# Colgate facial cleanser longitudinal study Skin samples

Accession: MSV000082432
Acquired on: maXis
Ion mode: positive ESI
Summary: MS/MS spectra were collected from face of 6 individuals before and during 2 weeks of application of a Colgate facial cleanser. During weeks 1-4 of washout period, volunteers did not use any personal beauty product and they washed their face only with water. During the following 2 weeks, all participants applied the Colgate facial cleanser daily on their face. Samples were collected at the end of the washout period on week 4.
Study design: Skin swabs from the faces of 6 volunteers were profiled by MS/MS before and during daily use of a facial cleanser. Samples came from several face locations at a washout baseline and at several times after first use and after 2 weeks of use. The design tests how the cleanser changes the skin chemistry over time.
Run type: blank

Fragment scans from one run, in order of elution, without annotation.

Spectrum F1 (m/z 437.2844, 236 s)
mass/charge: 101.0596, 123.0401, 161.1104, 175.1068, 183.0883, 200.9785, 233.1518, 235.0940, 251.1655, 266.1744, 271.0766, 277.1767, 281.0974, 291.1427, 318.9631, 325.1778, 337.2225, 350.2375, 364.2050, 373.3454, 379.1949, 394.2083, 419.2399, 419.2971, 428.0427, 435.2382, 435.2629, 437.2812
Rel. Int.: 9, 9, 13, 9, 10, 9, 8, 8, 15, 10, 11, 8, 10, 10, 8, 9, 12, 11, 9, 8, 13, 9, 9, 15, 10, 30, 36, 100

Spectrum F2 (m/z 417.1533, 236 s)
mass/charge: 101.0589, 104.0726, 115.0432, 120.0904, 149.0964, 161.0598, 161.0896, 167.0711, 167.1047, 168.0687, 176.1477, 181.0546, 182.0519, 189.1112, 191.0717, 193.0760, 193.0992, 217.1219, 263.1004, 264.0954, 297.0942, 307.1831, 309.1667, 385.1211, 396.2315, 400.2939, 402.2629, 417.1504
Rel. Int.: 14, 14, 15, 13, 11, 12, 14, 50, 13, 14, 17, 78, 33, 23, 100, 18, 12, 24, 16, 18, 14, 17, 11, 32, 18, 13, 12, 39

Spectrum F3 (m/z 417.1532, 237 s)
mass/charge: 137.0893, 138.0284, 167.1037, 168.0759, 174.0620, 178.0601, 181.0493, 181.0810, 191.0695, 192.0758, 207.0965, 235.0880, 235.1008, 244.0760, 260.1060, 285.0687, 294.1743, 299.2027, 311.1571, 337.2479, 367.2314, 381.2624, 386.1296, 387.0879, 387.1590, 400.1905, 415.2780, 417.1562
Rel. Int.: 22, 23, 18, 19, 24, 22, 97, 19, 68, 42, 23, 22, 24, 18, 19, 17, 20, 20, 19, 21, 29, 30, 27, 19, 20, 23, 19, 100

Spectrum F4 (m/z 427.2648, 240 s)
mass/charge: 91.0599, 93.0697, 109.0599, 113.0546, 121.1011, 123.0468, 131.0839, 133.0923, 137.0995, 141.0933, 165.0508, 203.0932, 209.1552, 210.0968, 211.0759, 211.1731, 265.1387, 275.2076, 293.2112, 305.1364, 311.1854, 313.0953, 324.1404, 391.1992, 395.1490, 409.2568, 425.2107, 427.2630
Rel. Int.: 6, 5, 6, 7, 6, 6, 5, 5, 5, 8, 6, 5, 7, 7, 5, 7, 8, 5, 5, 5, 7, 5, 8, 6, 7, 10, 9, 100

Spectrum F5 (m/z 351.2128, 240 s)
mass/charge: 96.0894, 99.0468, 133.0706, 163.0724, 165.0855, 167.1093, 172.1037, 183.1054, 189.1308, 223.1326, 245.2005, 264.0794, 275.0984, 277.1548, 280.1967, 288.2038, 289.2103, 292.1532, 293.1705, 297.1829, 303.1833, 312.1932, 315.2275, 317.1699, 331.1980, 335.2930, 349.2012, 351.2091
Rel. Int.: 13, 16, 27, 16, 12, 15, 19, 14, 19, 19, 20, 16, 15, 18, 19, 15, 24, 14, 27, 15, 14, 13, 15, 26, 14, 15, 58, 100

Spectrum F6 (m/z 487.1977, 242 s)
mass/charge: 107.0478, 153.0498, 167.0695, 171.0763, 177.0474, 179.0701, 186.0987, 191.0705, 198.1826, 223.0636, 231.1072, 232.1100, 235.1246, 237.1638, 245.0818, 251.1251, 252.1548, 261.1077, 299.0915, 307.1327, 323.1454, 324.0936, 325.1425, 326.1463, 327.1452, 355.1132, 467.2498, 485.2051
Rel. Int.: 3, 5, 6, 3, 6, 4, 3, 5, 3, 3, 5, 6, 3, 3, 4, 3, 3, 13, 3, 4, 4, 4, 100, 21, 4, 5, 5, 3

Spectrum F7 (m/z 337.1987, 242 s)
mass/charge: 109.0611, 135.0808, 152.0061, 163.1159, 163.1480, 168.0921, 215.1273, 225.0426, 235.1296, 241.0853, 257.9807, 279.1821, 315.6759, 319.1824, 335.2147, 337.1971
Rel. Int.: 7, 5, 3, 7, 10, 10, 3, 14, 7, 6, 6, 8, 2, 11, 11, 100

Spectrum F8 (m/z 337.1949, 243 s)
mass/charge: 135.0850, 191.0521, 197.0930, 200.9800, 254.1872, 255.0477, 275.1605, 281.1245, 283.0968, 283.1600, 292.0849, 299.1961, 301.1479, 303.1873, 311.0602, 311.1332, 314.0974, 319.1431, 319.2028, 319.2430, 320.1943, 331.2239, 333.2320, 335.1496, 335.1746, 335.2221, 337.1990
Rel. Int.: 21, 16, 25, 11, 7, 13, 12, 13, 16, 16, 15, 14, 13, 15, 5, 12, 16, 13, 17, 13, 10, 14, 9, 28, 22, 22, 100

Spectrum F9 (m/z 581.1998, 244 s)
mass/charge: 91.0527, 151.0410, 153.0560, 173.1391, 181.0484, 191.0704, 208.0637, 209.1111, 255.0880, 261.1034, 295.1037, 323.0947, 324.0977, 327.1226, 352.1897, 354.1049, 355.1208, 356.1204, 385.1256, 386.1334, 386.2125, 405.2209, 507.2978, 549.1751, 563.3289, 579.3051, 579.3489, 581.1925
Rel. Int.: 16, 22, 25, 12, 19, 14, 23, 13, 12, 16, 13, 38, 13, 12, 17, 13, 42, 18, 100, 12, 14, 14, 12, 15, 14, 23, 39, 18

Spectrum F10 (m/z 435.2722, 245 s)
mass/charge: 93.0341, 99.0448, 127.1143, 145.0680, 165.0508, 177.1235, 179.0687, 189.0489, 195.0856, 196.1371, 209.0880, 209.1488, 222.0963, 235.1310, 249.1133, 261.1109, 262.1273, 317.1790, 323.0628, 331.1178, 331.1893, 399.2942, 401.2228, 415.2346, 415.2853, 419.2775, 433.2612, 435.2709
Rel. Int.: 3, 5, 3, 5, 4, 3, 3, 3, 3, 3, 7, 3, 3, 3, 5, 4, 3, 4, 3, 7, 3, 4, 5, 3, 3, 9, 6, 100

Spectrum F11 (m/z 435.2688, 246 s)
mass/charge: 164.0412, 167.0706, 179.0725, 181.0475, 183.1319, 194.1308, 211.1308, 213.1222, 231.1295, 240.1016, 251.1234, 261.1129, 265.1440, 276.1864, 297.1978, 335.1782, 336.1809, 344.1196, 352.0943, 361.1552, 371.1105, 377.2296, 401.2148, 417.2666, 418.2292, 433.2242, 433.2704, 435.2741
Rel. Int.: 3, 3, 4, 3, 6, 3, 3, 3, 3, 3, 4, 5, 4, 3, 3, 5, 3, 3, 3, 4, 3, 4, 6, 6, 5, 4, 10, 100

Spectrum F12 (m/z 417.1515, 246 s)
mass/charge: 97.1027, 99.0425, 107.0489, 141.0918, 149.0992, 157.0902, 167.0685, 175.0966, 177.0496, 181.0511, 182.0487, 191.0694, 193.0798, 205.0856, 213.1100, 217.0935, 227.1249, 231.1256, 245.1359, 265.0972, 289.1573, 323.0146, 367.1200, 369.1235, 380.2633, 383.2051, 401.2145, 402.2232
Rel. Int.: 18, 16, 16, 21, 17, 18, 61, 22, 16, 26, 20, 40, 17, 20, 18, 17, 46, 21, 21, 22, 17, 18, 18, 16, 18, 20, 100, 22
